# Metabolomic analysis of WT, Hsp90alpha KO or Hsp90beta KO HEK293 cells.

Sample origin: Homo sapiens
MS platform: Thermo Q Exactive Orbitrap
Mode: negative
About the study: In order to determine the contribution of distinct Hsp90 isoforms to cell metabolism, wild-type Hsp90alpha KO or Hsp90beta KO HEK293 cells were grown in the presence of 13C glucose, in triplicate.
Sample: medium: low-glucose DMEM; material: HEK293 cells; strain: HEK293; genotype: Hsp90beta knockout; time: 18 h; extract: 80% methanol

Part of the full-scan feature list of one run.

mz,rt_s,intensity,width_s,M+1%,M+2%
331.072,681,1.3e5,18,-,-
123.056,681,1.2e5,55,-,-
196.028,681,1.1e5,13,-,-
127.004,681,9.3e4,18,-,-
658.183,681,9.0e4,15,-,-
337.083,681,8.2e4,9,-,-
337.073,681,5.1e4,6,-,-
357.133,681,3.6e4,6,-,-
168.024,682,4.6e5,12,-,-
294.076,682,4.2e5,12,-,-
146.064,682,2.2e5,14,-,-
363.098,682,2.1e5,13,-,-
166.018,682,1.9e5,13,-,-
148.058,682,1.8e5,11,-,-
81.122,682,1.5e5,7,-,-
146.020,682,1.2e5,14,-,-
185.057,682,1.1e5,22,-,-
331.045,682,1.1e5,11,-,-
459.086,682,1.0e5,12,-,-
461.115,682,9.3e4,6,-,-
156.912,682,8.8e4,15,-,-
267.065,682,8.4e4,7,-,-
80.256,682,7.2e4,6,-,-
146.068,682,6.7e4,7,-,-
621.150,682,3.7e4,11,-,-
199.039,683,2.5e5,11,-,-
475.146,683,2.0e5,14,-,-
206.077,683,1.6e5,12,-,-
294.085,683,1.3e5,14,-,-
498.147,683,1.1e5,7,-,-
469.126,683,8.8e4,9,-,-
171.981,683,7.4e4,5,-,-
121.031,683,6.1e4,56,-,-
293.084,684,1.7e5,14,-,-
337.063,684,1.1e5,12,-,-
135.040,685,4.7e5,5,-,-
204.004,685,3.1e5,29,-,-
115.004,685,2.8e5,5,-,-
146.026,685,2.4e5,20,-,-
245.078,685,1.7e5,17,-,-
